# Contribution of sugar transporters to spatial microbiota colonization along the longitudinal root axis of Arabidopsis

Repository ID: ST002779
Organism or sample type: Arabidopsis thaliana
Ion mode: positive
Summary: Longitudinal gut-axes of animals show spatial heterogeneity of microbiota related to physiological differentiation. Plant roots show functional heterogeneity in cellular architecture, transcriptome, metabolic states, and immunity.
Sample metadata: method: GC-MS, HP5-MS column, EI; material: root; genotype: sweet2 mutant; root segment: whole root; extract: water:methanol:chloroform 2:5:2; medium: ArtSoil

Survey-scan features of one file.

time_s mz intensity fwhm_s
519 119.0 7.5e4 2
519 181.0 7.1e4 2
519 137.0 6.1e4 2
519 177.0 5.8e4 2
519 179.0 5.6e4 2
519 165.0 4.9e4 2
519 121.0 4.8e4 2
519 267.0 4.5e4 2
519 253.0 4.3e4 2
519 255.0 3.9e4 2
519 105.0 3.5e4 2
519 132.1 3.1e4 2
519 163.0 2.7e4 2
519 166.9 2.6e4 2
530 180.0 2.3e4 1
532 158.1 7.1e4 1
535 142.1 2.8e4 1
541 174.1 8.3e4 1
542 73.1 6.3e4 3
542 247.1 2.3e4 1
545 341.0 5.3e4 1
546 429.1 2.6e4 1
557 189.1 2.8e4 1
557 292.1 2.4e4 2
570 215.1 3.8e4 1
571 73.1 6.3e4 2
571 72.1 6.0e4 1
571 145.1 4.5e5 1
571 115.1 4.5e5 1
571 97.1 4.3e5 1
571 127.1 2.4e5 1
571 129.1 1.7e5 1
571 69.1 1.4e5 1
571 111.1 9.6e4 1
571 128.1 8.6e4 1
571 109.1 8.5e4 1
571 71.1 5.8e4 1
571 83.1 4.3e4 1
571 87.1 3.7e4 1
571 85.1 2.9e4 1
571 114.1 2.8e4 1
571 201.2 2.8e4 1
571 84.1 2.7e4 1
576 204.1 5.6e5 1
576 218.1 3.3e5 1
576 73.1 2.2e5 2
576 100.0 6.9e4 1
576 188.1 5.5e4 1
576 116.0 2.3e4 1
576 149.1 2.2e4 2
576 278.1 3.8e4 1
576 306.1 2.4e4 1
576 189.1 2.2e4 1
579 156.1 8.0e4 1
583 141.1 2.6e4 2
590 201.2 2.9e4 1
594 218.1 2.2e5 2
594 219.1 2.1e5 2
594 73.1 2.0e5 2
594 117.1 1.2e5 2
594 291.1 8.2e4 1
594 101.0 5.5e4 2
594 292.1 5.0e4 2
594 100.0 2.7e4 2
594 129.0 2.6e4 2
594 128.1 3.0e4 2
599 221.1 3.9e4 2
602 201.1 3.3e4 2
613 73.0 6.2e4 2
613 160.1 5.3e4 2
613 130.0 2.4e4 2
623 218.1 2.7e4 2
643 71.1 2.8e4 1
643 72.1 2.5e4 1
646 155.1 6.2e4 2
653 281.0 3.7e4 2
655 147.0 3.2e5 2
655 73.1 2.9e5 2
655 233.1 1.2e5 2
655 245.0 6.5e4 2
655 189.1 5.0e4 2
655 190.1 4.4e4 2
655 133.0 4.1e4 2
655 191.1 3.3e4 2
655 175.0 3.0e4 2
655 335.1 2.6e4 2
655 101.0 2.3e4 2
655 307.1 2.1e4 2
661 73.1 5.6e4 2
661 116.0 2.1e4 2
662 117.0 3.3e4 2
666 83.1 1.0e5 2
666 97.1 8.8e4 2
666 75.0 7.6e4 2
666 69.0 4.3e4 2
666 111.1 2.2e4 2
667 159.1 1.6e5 2
667 73.1 1.1e5 2
667 155.1 9.1e4 2
667 216.1 5.8e4 2
667 143.0 5.2e4 2
667 245.1 5.1e4 2
667 215.1 4.9e4 2
667 117.0 3.6e4 2
667 139.1 3.4e4 2
667 125.1 2.4e4 2
667 213.1 2.2e4 2
667 231.1 2.2e4 2
674 176.1 3.3e4 2
674 217.1 3.2e4 2
675 232.1 6.4e5 2
675 218.1 1.2e5 2
675 100.0 9.9e4 2
675 202.1 5.1e4 2
675 188.1 4.9e4 2
675 117.0 2.9e4 2
675 73.1 3.6e5 3
675 133.0 2.4e4 3
675 147.1 2.0e5 4
676 156.1 8.5e5 2
676 230.1 7.1e4 2
676 258.1 9.2e4 2
677 84.1 5.5e4 2
679 73.1 1.2e5 2
679 86.0 3.4e4 2
679 216.1 2.2e4 2
680 174.1 4.6e5 2
680 304.2 1.4e5 2
680 246.1 2.2e4 2
683 159.1 2.1e4 2
683 83.1 2.1e4 2
683 73.1 7.5e4 3
683 173.1 6.5e4 2
683 97.1 4.8e4 2
683 155.1 4.8e4 2
683 117.0 3.3e4 2
683 229.1 2.2e4 2
684 314.1 3.1e4 2
687 263.2 9.2e4 2
697 221.1 2.7e4 2
701 217.1 4.3e4 2
707 383.2 2.4e4 2
708 148.1 2.3e5 2
708 174.1 1.0e5 2
715 159.1 2.8e4 2
716 73.1 7.1e4 3
716 306.1 3.0e4 2
716 117.0 3.0e4 2
716 205.1 2.9e4 2
722 342.2 3.9e4 2
722 239.0 3.0e4 2
731 73.1 1.7e5 2
731 128.1 1.1e5 2
731 156.1 8.5e4 2
731 230.1 5.4e4 2
731 84.0 3.4e4 2
731 129.0 2.7e4 2
731 218.1 2.4e4 2
731 100.0 2.2e4 2
731 246.1 5.4e5 2
731 348.2 3.8e4 2
736 218.1 2.3e4 2
740 188.1 3.1e4 1
750 355.1 4.9e4 2
760 73.1 1.4e5 2
760 116.1 1.0e5 2
760 231.1 9.0e4 2
760 132.1 5.4e4 2
760 141.1 5.2e4 2
760 188.1 4.7e4 2
760 131.0 2.5e4 2
760 218.1 2.2e4 2
760 117.1 3.2e4 2
769 103.0 4.1e4 2
769 217.1 4.1e4 2
769 307.1 2.8e4 2
771 173.1 6.8e4 2
771 156.1 4.4e4 2
772 155.1 3.7e4 2
774 268.1 3.6e4 2
774 199.1 2.4e4 2
775 277.2 2.6e4 2
778 73.1 8.2e4 3
778 160.1 3.1e4 2
781 100.1 2.1e4 2
782 204.1 1.8e5 1
782 73.1 1.7e5 2
782 191.1 3.6e4 1
782 129.0 3.1e4 1
782 189.1 2.6e4 1
782 217.1 1.7e5 1
782 333.2 4.3e4 1
795 190.1 2.3e4 2
795 147.1 4.4e5 2
795 73.1 4.0e5 2
795 227.1 2.8e5 2
795 203.1 2.1e5 2
795 319.2 1.4e5 2
795 156.1 1.1e5 2
795 317.2 1.0e5 2
795 128.1 8.5e4 2
795 204.1 8.1e4 2
795 129.1 7.3e4 2
795 189.1 5.6e4 2
795 216.1 5.0e4 2
795 117.0 4.6e4 2
795 133.0 4.1e4 2
795 126.1 3.9e4 2
795 131.0 3.4e4 2
795 188.1 3.1e4 2
795 157.1 2.8e4 2
795 344.2 2.5e4 1
795 191.0 2.5e4 2
795 130.0 2.3e4 2
795 139.1 2.2e4 2
795 217.1 2.4e5 2
795 205.1 1.4e5 2
795 155.1 1.1e5 2
795 103.1 9.9e4 2
795 307.1 7.5e4 2
795 218.1 7.5e4 2
795 219.1 2.9e4 2
795 277.1 2.1e4 2
796 146.1 2.6e4 3
796 171.0 2.6e4 2
796 101.0 2.3e4 2
796 186.1 7.4e4 2
805 117.1 2.3e4 2
810 171.0 3.9e4 2
810 243.1 3.8e4 2
811 333.1 4.3e4 2
811 292.1 3.5e4 2
811 103.0 3.2e4 3
811 217.1 7.5e4 2
811 205.1 6.8e4 2
812 299.1 4.6e4 2
812 357.1 4.1e4 2
813 156.1 1.0e6 2
813 155.1 4.4e5 2
813 245.1 3.1e5 2
813 203.1 1.3e5 2
813 131.0 8.2e4 2
813 128.1 8.0e4 2
813 145.1 5.4e4 2
813 229.1 5.4e4 2
813 227.1 4.3e4 2
813 114.1 4.1e4 2
813 126.0 4.0e4 2
813 100.1 4.0e4 2
813 139.1 3.6e4 2
813 230.1 3.3e4 2
813 116.0 3.0e4 2
813 362.2 2.9e4 2
813 301.1 2.9e4 2
813 142.0 2.9e4 2
813 115.0 2.8e4 2
813 273.1 2.7e4 2
813 130.1 2.7e4 2
813 188.1 2.3e4 2
813 132.0 2.2e4 2
814 73.1 5.2e5 3
814 347.2 8.4e4 2
814 133.0 5.1e4 3
814 147.1 3.6e5 5
814 257.1 3.8e4 2
814 129.1 3.5e4 3
814 217.1 8.9e5 2
814 232.1 9.5e4 2
814 305.1 5.1e4 2
814 191.1 5.1e4 2
815 450.2 7.6e4 1
817 292.1 2.3e4 2
821 295.1 3.6e4 1
825 292.1 2.7e4 2
830 128.1 2.2e4 2
831 334.2 3.4e4 2
833 355.1 2.3e4 2
833 429.1 4.2e4 2
833 221.1 2.6e4 2
838 204.1 2.4e4 2
840 73.1 1.6e5 2
841 273.1 2.7e5 2
841 347.1 6.4e4 2
841 375.1 6.0e4 2
841 363.2 5.8e4 2
841 211.0 3.9e4 2
841 149.0 3.2e4 3
841 465.2 2.7e4 2
841 183.0 2.3e4 2
841 257.1 2.2e4 2
845 117.0 2.2e4 4
857 73.1 5.4e5 2
857 173.0 4.0e5 2
857 157.0 2.8e5 2
857 129.0 9.8e4 2
857 290.1 7.3e4 2
857 133.0 5.6e4 2
857 231.1 4.3e4 2
857 89.0 4.0e4 2
857 117.0 4.0e4 2
857 103.0 3.6e4 2
857 149.0 3.4e4 3
857 189.0 2.2e4 2
857 101.0 2.2e4 2
857 176.0 2.1e4 2
857 316.1 2.5e5 2
857 245.1 1.5e5 2
857 246.1 5.7e4 2
857 143.0 3.0e4 2
857 217.1 2.9e4 3
857 247.1 2.5e4 2
862 264.1 2.8e4 2
870 173.0 7.7e4 2
870 157.0 5.4e4 2
870 316.1 4.2e4 2
870 129.0 2.3e4 4
872 217.1 2.8e5 2
872 73.1 2.4e5 3
872 103.1 2.4e5 2
872 133.0 3.8e4 3
872 189.1 3.1e4 2
872 364.2 2.7e4 2
872 117.0 2.3e4 3
872 307.2 2.1e5 2
872 277.1 4.3e4 2
875 275.1 3.9e4 2
875 292.1 3.1e4 2
875 247.1 2.7e4 2
875 205.1 7.3e4 2
875 219.1 3.7e4 3
875 129.0 2.3e4 3
875 305.1 2.3e4 2
875 157.0 2.7e4 2
876 73.1 4.8e5 2
876 261.1 5.8e4 2
876 148.1 5.3e4 3
876 146.1 4.1e4 2
876 133.0 3.7e4 3
876 131.0 3.1e4 3
876 245.1 3.0e4 2
876 117.0 2.8e4 3
876 190.1 2.7e4 2
876 204.1 2.6e4 3
876 331.2 4.0e5 2
876 188.1 1.5e5 2
876 187.1 1.1e5 1
876 431.2 1.1e5 2
876 446.2 1.0e5 2
876 189.1 9.5e4 2
876 243.1 9.1e4 2
876 100.0 8.6e4 2
876 201.1 6.4e4 2
876 316.1 4.8e4 2
876 171.1 4.2e4 2
876 173.0 4.1e4 2
876 357.1 4.0e4 2
876 356.2 3.1e4 2
876 330.1 2.8e4 2
876 130.0 2.7e4 2
876 172.1 2.5e4 2
876 262.1 2.4e4 2
876 258.1 2.3e4 2
876 174.0 2.2e4 2
877 217.1 2.3e5 3
877 307.1 1.6e5 2
877 103.0 1.6e5 2
877 277.1 3.2e4 2
877 364.2 2.1e4 2
878 518.3 2.9e4 2
881 204.1 9.2e4 2
881 191.1 4.2e4 2
885 332.2 2.3e4 2
885 319.2 4.0e6 2
885 205.1 2.7e6 2
885 73.1 2.0e6 3
885 147.1 1.6e6 2
885 160.1 1.4e6 2
885 217.1 1.1e6 2
885 103.1 4.9e5 2
885 157.1 4.2e5 2
885 129.0 3.7e5 2
885 229.1 3.6e5 2
885 117.0 3.3e5 2
885 204.1 2.8e5 2
885 189.1 2.8e5 2
885 133.0 2.6e5 2
885 307.2 1.7e5 2
885 291.1 1.6e5 2
885 191.1 1.5e5 2
885 231.1 1.4e5 2
885 305.1 1.4e5 2
885 364.2 1.3e5 2
885 277.1 1.3e5 2
885 89.0 1.1e5 2
885 274.1 9.8e4 2
885 262.1 9.5e4 2
885 131.0 8.8e4 2
885 233.1 8.5e4 2
885 130.0 8.1e4 3
885 216.1 8.1e4 2
